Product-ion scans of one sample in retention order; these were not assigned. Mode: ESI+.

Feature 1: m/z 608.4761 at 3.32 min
138.054 ... 100; 188.092 ... 90; 170.082 ... 67; 128.070 ... 36; 126.054 ... 33; 168.066 ... 20; 218.066 ... 17; 146.081 ... 16; 421.144 ... 11; 204.087 ... 9; 171.085 ... 8; 110.059 ... 8; 96.044 ... 8; 139.057 ... 7; 189.095 ... 7; 200.055 ... 6; 405.150 ... 6; 144.065 ... 5; 186.076 ... 5; 236.077 ... 5; 98.059 ... 5; 111.044 ... 5

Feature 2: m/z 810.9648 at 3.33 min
188.092 ... 100; 170.081 ... 38; 608.229 ... 37; 138.054 ... 25; 421.145 ... 22; 168.066 ... 20; 218.066 ... 14; 204.087 ... 14; 405.150 ... 10; 609.231 ... 10; 189.095 ... 9; 128.070 ... 9; 423.160 ... 9; 126.054 ... 6; 810.971 ... 6; 186.076 ... 4; 236.077 ... 4; 171.085 ... 4; 422.149 ... 4; 146.080 ... 3

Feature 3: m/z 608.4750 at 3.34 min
188.092 ... 100; 138.054 ... 63; 170.081 ... 58; 168.066 ... 34; 421.146 ... 20; 218.065 ... 16; 204.086 ... 15; 128.070 ... 14; 405.151 ... 13; 608.483 ... 13; 423.161 ... 10; 189.096 ... 9; 171.084 ... 9; 236.075 ... 9; 146.080 ... 7; 169.068 ... 6; 126.054 ... 5; 200.056 ... 5; 139.056 ... 4; 387.142 ... 4; 186.076 ... 4; 422.146 ... 3

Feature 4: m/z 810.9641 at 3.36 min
188.092 ... 100; 170.081 ... 38; 608.230 ... 37; 138.054 ... 21; 421.146 ... 19; 168.066 ... 19; 204.086 ... 13; 218.066 ... 13; 405.150 ... 11; 189.096 ... 10; 609.232 ... 9; 423.160 ... 8; 128.070 ... 7; 126.054 ... 6; 171.085 ... 5; 810.971 ... 4; 236.077 ... 4; 186.076 ... 4; 422.148 ... 3; 610.236 ... 3

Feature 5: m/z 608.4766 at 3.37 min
188.092 ... 100; 138.054 ... 56; 170.081 ... 50; 168.066 ... 22; 421.146 ... 17; 218.066 ... 15; 128.069 ... 13; 204.088 ... 12; 608.484 ... 10; 126.055 ... 10; 405.150 ... 9; 423.162 ... 8; 146.081 ... 6; 236.077 ... 6; 189.095 ... 5; 406.160 ... 5; 305.121 ... 5; 200.056 ... 5; 169.069 ... 5; 186.075 ... 4; 171.084 ... 4; 139.059 ... 4

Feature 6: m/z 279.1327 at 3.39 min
192.093 ... 100; 103.021 ... 94; 220.088 ... 93; 191.085 ... 73; 144.101 ... 64; 130.086 ... 49; 203.085 ... 34; 120.080 ... 26; 216.106 ... 23; 205.101 ... 19; 262.110 ... 18; 221.091 ... 18; 202.080 ... 15; 235.109 ... 15; 117.057 ... 14; 118.067 ... 13; 105.034 ... 13; 148.042 ... 12; 98.095 ... 12; 131.089 ... 12; 156.080 ... 12; 233.132 ... 12

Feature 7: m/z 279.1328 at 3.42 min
103.020 ... 100; 144.101 ... 59; 130.086 ... 58; 192.093 ... 52; 220.089 ... 52; 191.086 ... 31; 216.106 ... 24; 262.111 ... 22; 112.075 ... 17; 203.086 ... 16; 118.068 ... 15; 132.101 ... 14; 126.091 ... 12; 168.100 ... 12; 146.099 ... 11; 202.079 ... 10; 120.080 ... 10; 115.054 ... 10; 130.065 ... 10; 105.034 ... 9; 116.034 ... 9; 120.047 ... 9

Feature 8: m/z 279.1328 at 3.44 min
103.020 ... 100; 130.086 ... 70; 144.101 ... 70; 220.088 ... 36; 192.093 ... 29; 216.106 ... 26; 112.075 ... 22; 191.085 ... 18; 262.112 ... 16; 132.101 ... 13; 203.086 ... 12; 98.095 ... 12; 118.067 ... 11; 233.133 ... 11; 168.102 ... 8; 105.035 ... 8; 148.044 ... 8; 172.096 ... 7; 140.107 ... 7; 132.082 ... 7; 202.078 ... 7; 120.079 ... 7

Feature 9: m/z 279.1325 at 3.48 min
103.020 ... 100; 130.086 ... 72; 144.101 ... 62; 216.106 ... 24; 192.093 ... 22; 220.088 ... 22; 112.075 ... 20; 132.101 ... 14; 262.111 ... 12; 191.086 ... 10; 148.043 ... 10; 126.091 ... 8; 203.085 ... 8; 120.047 ... 7; 146.099 ... 7; 118.067 ... 7; 98.096 ... 7; 160.079 ... 6; 168.103 ... 6; 100.038 ... 6; 172.096 ... 6; 233.131 ... 6

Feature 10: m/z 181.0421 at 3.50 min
135.091 ... 100; 122.083 ... 41; 117.069 ... 27; 121.075 ... 23; 134.096 ... 22; 136.098 ... 21; 101.002 ... 18; 115.054 ... 15; 97.967 ... 10; 132.045 ... 9; 108.066 ... 9; 118.062 ... 9; 123.088 ... 9; 107.060 ... 8; 137.106 ... 8; 118.074 ... 7; 114.984 ... 6; 129.068 ... 6; 138.056 ... 6; 144.078 ... 6; 123.989 ... 5; 100.074 ... 5

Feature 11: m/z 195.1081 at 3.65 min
149.107 ... 100; 136.099 ... 92; 135.091 ... 57; 150.114 ... 42; 121.076 ... 15; 177.102 ... 12; 122.060 ... 11; 137.101 ... 11; 122.084 ... 10; 151.121 ... 10; 154.085 ... 10; 164.109 ... 10; 120.079 ... 9; 107.048 ... 9; 109.075 ... 8; 105.070 ... 8; 117.069 ... 7; 108.042 ... 7; 133.065 ... 6; 154.072 ... 6; 134.094 ... 6; 152.070 ... 5

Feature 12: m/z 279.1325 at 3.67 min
103.020 ... 100; 130.086 ... 60; 144.102 ... 52; 216.105 ... 21; 262.111 ... 15; 112.075 ... 14; 132.101 ... 13; 98.095 ... 10; 120.047 ... 8; 126.091 ... 8; 148.042 ... 8; 146.100 ... 8; 168.102 ... 8; 233.132 ... 6; 104.022 ... 5; 160.079 ... 5; 116.033 ... 5; 158.100 ... 5; 220.088 ... 5; 192.094 ... 4; 100.038 ... 4; 105.016 ... 4

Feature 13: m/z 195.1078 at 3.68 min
149.107 ... 100; 136.099 ... 79; 135.091 ... 59; 150.114 ... 30; 177.103 ... 19; 121.075 ... 16; 151.120 ... 10; 133.063 ... 9; 122.059 ... 9; 154.085 ... 8; 137.104 ... 5; 108.080 ... 5; 98.058 ... 5; 123.090 ... 4; 164.107 ... 4; 134.082 ... 4; 103.053 ... 4; 150.095 ... 4; 162.079 ... 4; 126.090 ... 4; 95.061 ... 3; 122.083 ... 3

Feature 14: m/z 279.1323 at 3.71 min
103.020 ... 100; 144.101 ... 72; 130.086 ... 60; 216.105 ... 25; 132.101 ... 17; 262.111 ... 16; 112.075 ... 14; 98.095 ... 10; 126.090 ... 10; 148.042 ... 10; 168.102 ... 8; 146.099 ... 8; 120.047 ... 7; 233.132 ... 7; 145.104 ... 7; 116.034 ... 6; 160.079 ... 6; 105.036 ... 5; 140.107 ... 5; 100.038 ... 5; 220.088 ... 5; 105.017 ... 5

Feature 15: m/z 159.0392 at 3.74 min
103.053 ... 100; 115.053 ... 22; 105.044 ... 21; 104.057 ... 12; 131.049 ... 12; 118.064 ... 10; 144.082 ... 8; 95.049 ... 6; 102.047 ... 6; 107.052 ... 6; 143.083 ... 6; 113.959 ... 6; 116.926 ... 6; 106.088 ... 5; 132.043 ... 5; 100.077 ... 5; 114.964 ... 5; 127.108 ... 4; 130.064 ... 4; 152.050 ... 4; 106.067 ... 4; 117.057 ... 4

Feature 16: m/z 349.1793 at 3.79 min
349.184 ... 100; 211.120 ... 18; 133.031 ... 18; 137.022 ... 16; 144.080 ... 14; 128.080 ... 13; 221.094 ... 12; 128.106 ... 12; 95.060 ... 11; 134.978 ... 6; 104.999 ... 5; 142.085 ... 5; 122.070 ... 5; 132.102 ... 5; 102.012 ... 4; 146.060 ... 4; 160.074 ... 4; 269.014 ... 4; 158.045 ... 3; 220.062 ... 3; 124.074 ... 3; 105.070 ... 3

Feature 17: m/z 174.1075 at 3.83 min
132.101 ... 100; 128.106 ... 81; 128.061 ... 18; 129.113 ... 11; 115.053 ... 11; 103.052 ... 9; 129.066 ... 8; 116.004 ... 8; 117.068 ... 8; 104.049 ... 7; 97.062 ... 7; 105.068 ... 7; 117.057 ... 7; 130.063 ... 7; 116.057 ... 7; 142.064 ... 7; 106.999 ... 6; 95.059 ... 6; 134.058 ... 5; 107.048 ... 5; 132.044 ... 5; 132.079 ... 5

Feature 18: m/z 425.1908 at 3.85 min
246.116 ... 100; 389.173 ... 56; 234.080 ... 37; 341.153 ... 37; 130.086 ... 24; 204.106 ... 23; 200.110 ... 18; 407.184 ... 14; 115.020 ... 12; 342.156 ... 10; 247.120 ... 10; 390.175 ... 9; 425.196 ... 8; 175.119 ... 8; 186.076 ... 8; 128.106 ... 7; 263.140 ... 6; 264.122 ... 6; 132.047 ... 6; 132.101 ... 5; 97.027 ... 5; 116.071 ... 5

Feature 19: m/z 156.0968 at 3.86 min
103.053 ... 100; 107.049 ... 28; 115.054 ... 28; 143.073 ... 24; 105.043 ... 19; 131.048 ... 12; 128.060 ... 8; 117.941 ... 7; 95.046 ... 7; 113.961 ... 7; 117.057 ... 7; 130.063 ... 7; 142.063 ... 7; 132.049 ... 6; 128.108 ... 6; 105.011 ... 5; 102.044 ... 5; 109.101 ... 5; 100.015 ... 5; 135.091 ... 5; 137.070 ... 4; 116.062 ... 4

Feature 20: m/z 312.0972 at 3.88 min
236.118 ... 100; 144.081 ... 68; 141.969 ... 55; 95.059 ... 37; 183.034 ... 33; 129.069 ... 32; 296.139 ... 30; 114.970 ... 28; 278.128 ... 23; 201.044 ... 22; 132.982 ... 21; 114.091 ... 19; 131.975 ... 19; 105.069 ... 18; 142.975 ... 18; 128.107 ... 17; 230.199 ... 17; 145.080 ... 17; 158.097 ... 17; 113.963 ... 16; 142.085 ... 15; 96.066 ... 15

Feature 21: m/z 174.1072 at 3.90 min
128.106 ... 100; 132.101 ... 100; 133.105 ... 10; 129.110 ... 8; 115.074 ... 5; 115.054 ... 5; 97.063 ... 4

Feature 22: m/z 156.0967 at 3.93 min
103.053 ... 100; 143.073 ... 88; 95.047 ... 39; 115.054 ... 37; 131.047 ... 30; 130.064 ... 23; 142.065 ... 16; 97.063 ... 15; 100.944 ... 14; 105.044 ... 13; 102.045 ... 12; 117.057 ... 12; 128.105 ... 12; 141.055 ... 12; 132.045 ... 11; 112.074 ... 11; 114.036 ... 11; 134.028 ... 10; 97.967 ... 10; 127.086 ... 10; 132.077 ... 9; 98.004 ... 8

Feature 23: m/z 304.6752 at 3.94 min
132.064 ... 100; 132.102 ... 59; 144.080 ... 30; 258.112 ... 27; 202.086 ... 20; 240.148 ... 16; 130.087 ... 14; 270.121 ... 11; 287.144 ... 10; 241.096 ... 9; 169.078 ... 9; 146.061 ... 9; 98.071 ... 8; 156.080 ... 8; 303.130 ... 8; 128.107 ... 8; 133.067 ... 8; 191.979 ... 7; 138.065 ... 7; 146.097 ... 7; 253.096 ... 7; 225.125 ... 7

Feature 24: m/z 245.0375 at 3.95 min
185.107 ... 100; 227.118 ... 20; 186.111 ... 15; 227.086 ... 7; 144.080 ... 4; 168.081 ... 4; 132.101 ... 3; 199.124 ... 3; 228.121 ... 3

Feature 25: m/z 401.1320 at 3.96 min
158.097 ... 100; 231.112 ... 20; 128.107 ... 16; 241.064 ... 15; 311.141 ... 13; 159.100 ... 12; 183.036 ... 12; 199.052 ... 10; 243.079 ... 9; 131.973 ... 9; 182.026 ... 8; 116.069 ... 8; 110.095 ... 7; 329.151 ... 7; 310.132 ... 7; 184.043 ... 7; 144.080 ... 7; 313.155 ... 7; 141.970 ... 6; 269.130 ... 6; 226.105 ... 5; 130.088 ... 5

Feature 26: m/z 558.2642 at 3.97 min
385.164 ... 100; 212.059 ... 73; 403.175 ... 44; 230.070 ... 43; 386.168 ... 15; 248.081 ... 12; 297.148 ... 10; 404.179 ... 10; 168.069 ... 8; 272.081 ... 6; 213.062 ... 6; 166.053 ... 5; 231.073 ... 5; 315.159 ... 5; 387.168 ... 3

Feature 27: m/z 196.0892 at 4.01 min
97.991 ... 100; 182.084 ... 96; 154.070 ... 68; 135.043 ... 64; 98.059 ... 49; 107.049 ... 47; 130.063 ... 45; 124.111 ... 42; 133.064 ... 42; 156.079 ... 37; 183.084 ... 36; 128.047 ... 35; 193.175 ... 34; 125.107 ... 31; 133.052 ... 31; 132.080 ... 30; 96.044 ... 30; 164.105 ... 30; 165.101 ... 29; 166.055 ... 29; 186.051 ... 26; 108.079 ... 24

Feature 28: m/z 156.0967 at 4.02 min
143.072 ... 100; 130.064 ... 39; 128.105 ... 39; 115.054 ... 32; 142.064 ... 31; 103.051 ... 30; 118.067 ... 25; 117.056 ... 24; 144.076 ... 19; 116.055 ... 18; 114.045 ... 16; 99.052 ... 15; 131.071 ... 14; 104.049 ... 14; 113.071 ... 13; 119.063 ... 13; 129.074 ... 13; 106.064 ... 12; 101.040 ... 11; 100.038 ... 11; 126.967 ... 11; 141.057 ... 10

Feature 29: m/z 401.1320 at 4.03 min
158.097 ... 100; 307.114 ... 41; 231.114 ... 33; 157.042 ... 23; 144.080 ... 19; 241.064 ... 16; 184.042 ... 16; 142.086 ... 15; 128.107 ... 15; 159.099 ... 14; 173.038 ... 12; 141.970 ... 11; 183.034 ... 10; 184.097 ... 9; 178.036 ... 9; 110.096 ... 9; 259.073 ... 9; 131.974 ... 8; 243.079 ... 8; 310.134 ... 8; 313.121 ... 8; 311.139 ... 8

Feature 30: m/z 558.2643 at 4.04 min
385.164 ... 100; 212.059 ... 63; 403.175 ... 50; 230.070 ... 42; 386.167 ... 21; 248.080 ... 12; 297.147 ... 8; 168.070 ... 7; 404.179 ... 7; 166.053 ... 7; 213.063 ... 5; 272.081 ... 4; 315.158 ... 4; 231.073 ... 3; 184.066 ... 3; 290.090 ... 3

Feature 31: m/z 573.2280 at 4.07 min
310.133 ... 100; 401.137 ... 75; 400.131 ... 34; 313.121 ... 30; 311.139 ... 28; 241.063 ... 27; 183.033 ... 25; 259.074 ... 19; 402.141 ... 17; 243.079 ... 15; 313.155 ... 14; 359.129 ... 13; 383.126 ... 12; 242.071 ... 11; 269.130 ... 10; 184.040 ... 9; 308.138 ... 9; 355.132 ... 9; 357.145 ... 9; 128.106 ... 8; 199.052 ... 8; 173.000 ... 8

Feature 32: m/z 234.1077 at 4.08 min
129.070 ... 100; 158.096 ... 59; 133.064 ... 36; 143.073 ... 32; 115.053 ... 32; 128.061 ... 19; 130.072 ... 17; 142.065 ... 13; 159.099 ... 12; 157.064 ... 12; 117.056 ... 12; 174.091 ... 10; 144.079 ... 9; 97.990 ... 8; 116.057 ... 8; 132.081 ... 8; 128.106 ... 7; 188.071 ... 6; 101.022 ... 6; 155.060 ... 6; 156.081 ... 6; 120.079 ... 6

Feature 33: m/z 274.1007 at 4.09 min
209.107 ... 100; 196.094 ... 70; 255.114 ... 51; 118.051 ... 27; 184.076 ... 25; 144.080 ... 22; 210.112 ... 21; 103.053 ... 20; 166.055 ... 17; 256.115 ... 16; 105.069 ... 16; 156.081 ... 14; 182.095 ... 13; 107.049 ... 13; 131.049 ... 13; 183.091 ... 12; 103.020 ... 12; 134.095 ... 10; 202.087 ... 9; 117.069 ... 9; 129.069 ... 9; 155.084 ... 8

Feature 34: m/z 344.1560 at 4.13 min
128.106 ... 100; 144.080 ... 96; 146.096 ... 85; 132.101 ... 64; 163.050 ... 46; 118.065 ... 45; 95.059 ... 43; 202.086 ... 43; 174.112 ... 35; 181.061 ... 35; 156.080 ... 30; 199.070 ... 24; 243.113 ... 24; 146.059 ... 24; 156.102 ... 19; 126.053 ... 17; 137.071 ... 14; 117.056 ... 13; 158.096 ... 13; 139.050 ... 13; 147.100 ... 11; 184.062 ... 11

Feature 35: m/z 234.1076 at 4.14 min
129.069 ... 100; 133.064 ... 33; 115.054 ... 31; 174.091 ... 31; 128.061 ... 25; 132.080 ... 15; 142.064 ... 14; 120.080 ... 14; 157.065 ... 11; 130.072 ... 9; 158.095 ... 8; 105.069 ... 7; 100.038 ... 6; 188.071 ... 6; 155.060 ... 6; 145.065 ... 5; 143.071 ... 5; 117.057 ... 5; 100.111 ... 5; 96.043 ... 4; 103.053 ... 4; 146.095 ... 4

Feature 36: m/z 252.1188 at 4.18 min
129.069 ... 100; 132.101 ... 44; 133.064 ... 39; 128.106 ... 36; 115.053 ... 28; 128.062 ... 22; 147.091 ... 18; 157.064 ... 16; 132.080 ... 15; 130.072 ... 11; 174.091 ... 10; 161.109 ... 8; 174.112 ... 8; 235.107 ... 8; 150.091 ... 7; 192.102 ... 7; 207.113 ... 7; 105.069 ... 6; 106.065 ... 5; 158.068 ... 5; 155.059 ... 5; 129.109 ... 4

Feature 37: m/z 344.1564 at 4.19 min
146.096 ... 100; 144.080 ... 90; 128.106 ... 63; 132.101 ... 49; 181.060 ... 48; 95.059 ... 44; 202.087 ... 43; 163.050 ... 39; 156.080 ... 34; 118.064 ... 34; 199.072 ... 23; 146.060 ... 22; 137.070 ... 20; 174.113 ... 17; 139.050 ... 17; 184.075 ... 17; 126.054 ... 17; 243.113 ... 16; 131.072 ... 15; 112.075 ... 14; 156.102 ... 14; 158.096 ... 14

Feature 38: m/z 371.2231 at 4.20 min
144.080 ... 100; 196.094 ... 99; 229.097 ... 97; 183.092 ... 78; 134.026 ... 18; 230.101 ... 17; 122.026 ... 13; 145.084 ... 12; 181.045 ... 11; 184.095 ... 10; 159.012 ... 10; 133.086 ... 8; 177.023 ... 8; 197.098 ... 8; 163.034 ... 6; 146.025 ... 5; 185.038 ... 5; 197.127 ... 5; 100.021 ... 4; 136.063 ... 4; 146.059 ... 4; 205.017 ... 4

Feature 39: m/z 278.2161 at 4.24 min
114.091 ... 100; 230.198 ... 64; 142.087 ... 45; 185.165 ... 31; 220.088 ... 27; 213.165 ... 24; 203.082 ... 18; 121.064 ... 17; 192.995 ... 14; 131.129 ... 10; 103.053 ... 10; 192.094 ... 9; 100.074 ... 8; 171.149 ... 7; 115.093 ... 6; 205.100 ... 6; 188.176 ... 6; 176.093 ... 6; 132.067 ... 5; 231.200 ... 5; 214.165 ... 5; 136.073 ... 5

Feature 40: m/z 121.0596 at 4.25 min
103.052 ... 100; 105.044 ... 45; 95.050 ... 37; 104.058 ... 15; 102.051 ... 13

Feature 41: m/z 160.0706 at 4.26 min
117.056 ... 100; 115.053 ... 77; 132.044 ... 45; 142.065 ... 33; 140.049 ... 31; 116.049 ... 27; 103.053 ... 24; 104.049 ... 24; 132.079 ... 24; 118.064 ... 24; 130.064 ... 19; 143.075 ... 17; 133.047 ... 14; 105.068 ... 11; 135.093 ... 10; 128.061 ... 9; 131.071 ... 8; 120.066 ... 6; 145.022 ... 6; 105.034 ... 5; 133.082 ... 5; 144.042 ... 5

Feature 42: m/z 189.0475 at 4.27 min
132.043 ... 100; 130.064 ... 84; 103.054 ... 83; 115.053 ... 55; 120.080 ... 54; 142.064 ... 45; 132.080 ... 36; 118.063 ... 27; 117.057 ... 25; 104.050 ... 24; 116.049 ... 22; 105.068 ... 20; 158.059 ... 18; 144.081 ... 17; 160.074 ... 17; 133.065 ... 16; 131.071 ... 14; 145.082 ... 12; 155.062 ... 12; 143.072 ... 11; 163.086 ... 11; 150.090 ... 10

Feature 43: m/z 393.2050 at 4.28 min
393.209 ... 100; 184.076 ... 80; 144.081 ... 48; 189.053 ... 45; 158.095 ... 30; 177.023 ... 26; 159.012 ... 20; 205.018 ... 20; 167.081 ... 19; 202.087 ... 19; 130.084 ... 18; 145.082 ... 17; 149.024 ... 17; 95.058 ... 17; 160.074 ... 15; 229.101 ... 14; 183.091 ... 14; 130.064 ... 13; 118.031 ... 13; 129.068 ... 12; 174.090 ... 12; 130.049 ... 11

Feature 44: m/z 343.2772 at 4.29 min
146.096 ... 100; 144.080 ... 74; 202.086 ... 61; 156.080 ... 54; 181.060 ... 43; 118.064 ... 39; 146.060 ... 32; 163.049 ... 30; 95.060 ... 29; 199.071 ... 19; 184.076 ... 19; 150.951 ... 18; 112.075 ... 17; 126.054 ... 16; 183.091 ... 15; 117.057 ... 15; 139.050 ... 13; 137.071 ... 13; 131.073 ... 13; 114.091 ... 12; 158.096 ... 11; 129.068 ... 11

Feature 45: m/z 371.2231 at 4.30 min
181.044 ... 100; 144.080 ... 80; 177.022 ... 78; 159.011 ... 75; 229.097 ... 69; 163.032 ... 36; 228.080 ... 35; 331.131 ... 34; 196.094 ... 29; 158.097 ... 27; 130.065 ... 25; 209.039 ... 24; 199.054 ... 24; 205.018 ... 23; 134.027 ... 21; 166.086 ... 21; 184.092 ... 20; 223.027 ... 19; 120.080 ... 19; 183.091 ... 18; 313.118 ... 18; 104.033 ... 18

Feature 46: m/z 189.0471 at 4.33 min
132.044 ... 100; 115.053 ... 63; 142.065 ... 50; 117.056 ... 45; 132.080 ... 42; 130.064 ... 27; 140.048 ... 25; 160.075 ... 24; 103.054 ... 20; 118.063 ... 17; 105.068 ... 16; 163.086 ... 15; 104.050 ... 13; 120.079 ... 12; 116.051 ... 11; 105.034 ... 11; 144.080 ... 9; 131.073 ... 9; 177.022 ... 9; 135.091 ... 6; 143.072 ... 6; 133.048 ... 6

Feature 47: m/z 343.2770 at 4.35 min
146.096 ... 100; 144.080 ... 90; 202.086 ... 54; 156.079 ... 45; 95.059 ... 43; 181.061 ... 41; 118.064 ... 37; 163.050 ... 35; 158.097 ... 24; 146.059 ... 21; 243.115 ... 17; 150.953 ... 15; 114.090 ... 15; 139.050 ... 15; 129.069 ... 14; 121.039 ... 14; 343.280 ... 13; 130.086 ... 13; 183.092 ... 12; 133.065 ... 12; 126.054 ... 12; 132.080 ... 12

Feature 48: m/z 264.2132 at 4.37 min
114.090 ... 100; 262.098 ... 90; 217.076 ... 60; 118.064 ... 31; 219.092 ... 29; 176.053 ... 27; 159.012 ... 26; 103.053 ... 26; 144.079 ... 25; 120.081 ... 22; 129.069 ... 21; 121.065 ... 20; 222.060 ... 18; 177.021 ... 16; 131.058 ... 15; 192.994 ... 13; 115.054 ... 12; 245.130 ... 11; 113.965 ... 10; 218.082 ... 10; 115.093 ... 9; 135.027 ... 9

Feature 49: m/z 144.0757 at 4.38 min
103.053 ... 100; 115.054 ... 58; 117.058 ... 29; 128.050 ... 28; 144.079 ... 28; 118.065 ... 25; 116.048 ... 22; 104.059 ... 20; 98.020 ... 18; 140.052 ... 18; 130.067 ... 17; 120.079 ... 16; 120.054 ... 15; 131.048 ... 15; 118.910 ... 14; 105.044 ... 12; 120.069 ... 11; 100.943 ... 11; 127.072 ... 10; 102.045 ... 8; 95.047 ... 7; 132.941 ... 7

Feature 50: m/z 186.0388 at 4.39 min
132.043 ... 100; 115.054 ... 73; 142.065 ... 68; 132.080 ... 56; 117.057 ... 51; 160.076 ... 39; 116.050 ... 30; 130.064 ... 20; 140.049 ... 18; 183.092 ... 16; 133.047 ... 15; 118.064 ... 13; 105.068 ... 13; 97.969 ... 13; 103.052 ... 12; 98.019 ... 12; 159.012 ... 11; 105.033 ... 11; 144.082 ... 10; 107.026 ... 10; 104.049 ... 10; 118.942 ... 10

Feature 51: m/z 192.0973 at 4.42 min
132.045 ... 100; 115.053 ... 97; 133.064 ... 95; 103.053 ... 81; 117.057 ... 75; 163.088 ... 73; 164.107 ... 73; 105.068 ... 67; 150.090 ... 66; 118.063 ... 65; 130.063 ... 61; 149.107 ... 56; 135.092 ... 46; 107.049 ... 42; 135.042 ... 41; 132.081 ... 40; 120.079 ... 40; 116.051 ... 38; 122.083 ... 35; 143.073 ... 34; 160.075 ... 34; 104.049 ... 33

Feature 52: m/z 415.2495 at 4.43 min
133.086 ... 100; 147.112 ... 41; 177.112 ... 32; 128.107 ... 30; 160.075 ... 28; 260.196 ... 22; 149.023 ... 20; 129.100 ... 19; 130.086 ... 18; 120.081 ... 17; 186.077 ... 14; 144.080 ... 12; 211.144 ... 8; 195.012 ... 8; 163.087 ... 7; 162.094 ... 7; 134.090 ... 7; 166.087 ... 6; 188.071 ... 6; 132.082 ... 5; 143.058 ... 5; 156.103 ... 5

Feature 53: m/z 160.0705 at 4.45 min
103.052 ... 100; 117.057 ... 95; 115.053 ... 89; 120.080 ... 59; 132.045 ... 42; 116.049 ... 32; 118.063 ... 28; 105.043 ... 27; 142.065 ... 27; 140.050 ... 26; 132.080 ... 23; 104.056 ... 15; 127.005 ... 14; 95.048 ... 12; 102.952 ... 12; 133.052 ... 10; 102.046 ... 10; 143.070 ... 10; 116.973 ... 9; 105.070 ... 9; 131.075 ... 9; 98.070 ... 8

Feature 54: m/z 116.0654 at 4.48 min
103.054 ... 100; 95.047 ... 24; 105.044 ... 15; 104.054 ... 8; 102.045 ... 6; 104.988 ... 4

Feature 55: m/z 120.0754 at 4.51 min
103.053 ... 100; 104.056 ... 17; 105.044 ... 17; 102.045 ... 14; 95.047 ... 8; 118.067 ... 4; 106.064 ... 3

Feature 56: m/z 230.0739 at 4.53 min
120.080 ... 100; 114.091 ... 94; 132.101 ... 86; 97.991 ... 77; 144.081 ... 69; 103.054 ... 55; 142.065 ... 55; 226.123 ... 43; 202.053 ... 40; 124.005 ... 38; 109.075 ... 34; 228.207 ... 32; 169.072 ... 28; 112.112 ... 27; 125.070 ... 25; 181.077 ... 24; 181.095 ... 24; 117.069 ... 23; 103.010 ... 21; 97.966 ... 20; 155.062 ... 20; 110.076 ... 20

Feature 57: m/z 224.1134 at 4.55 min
169.076 ... 100; 196.087 ... 68; 142.064 ... 22; 168.068 ... 22; 155.061 ... 21; 182.084 ... 11; 140.048 ... 11; 115.053 ... 11; 181.076 ... 11; 170.079 ... 10; 197.091 ... 10; 114.090 ... 8; 154.065 ... 8; 120.080 ... 7; 117.056 ... 7; 171.091 ... 6; 208.086 ... 5; 167.060 ... 5; 156.067 ... 5; 103.054 ... 5; 97.990 ... 5; 128.050 ... 4

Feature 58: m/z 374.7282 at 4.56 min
166.086 ... 100; 142.086 ... 60; 271.227 ... 59; 164.107 ... 58; 162.090 ... 54; 144.083 ... 51; 343.284 ... 49; 114.092 ... 48; 285.230 ... 46; 154.086 ... 44; 116.071 ... 44; 227.179 ... 40; 271.726 ... 40; 217.095 ... 35; 357.106 ... 33; 340.254 ... 33; 146.058 ... 31; 372.188 ... 31; 120.080 ... 30; 373.205 ... 30; 329.110 ... 29; 276.187 ... 29

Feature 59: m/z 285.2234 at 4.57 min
120.080 ... 100; 114.091 ... 51; 166.086 ... 18; 142.086 ... 11; 121.083 ... 9; 230.198 ... 8; 162.092 ... 8; 103.053 ... 6; 213.170 ... 5

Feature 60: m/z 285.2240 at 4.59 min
120.080 ... 100; 166.086 ... 50; 114.091 ... 47; 162.091 ... 33; 230.198 ... 27; 142.086 ... 24; 208.097 ... 14; 213.170 ... 10; 121.083 ... 10; 144.080 ... 9; 227.176 ... 9; 199.180 ... 8; 167.090 ... 5; 185.165 ... 5; 131.128 ... 4; 163.095 ... 4; 190.087 ... 4; 115.094 ... 3

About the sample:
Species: Photorhabdus or Xenorhabdus
Instrument: impact
Study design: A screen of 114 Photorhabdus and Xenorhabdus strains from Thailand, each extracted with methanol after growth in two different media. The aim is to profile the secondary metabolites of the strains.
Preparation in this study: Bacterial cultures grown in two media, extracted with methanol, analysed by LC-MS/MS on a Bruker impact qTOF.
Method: Bruker impact qTOF LC-MS/MS
Material: bacterial culture extract
Extract: methanol
Data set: PhotoXeno Thai screen
Accession: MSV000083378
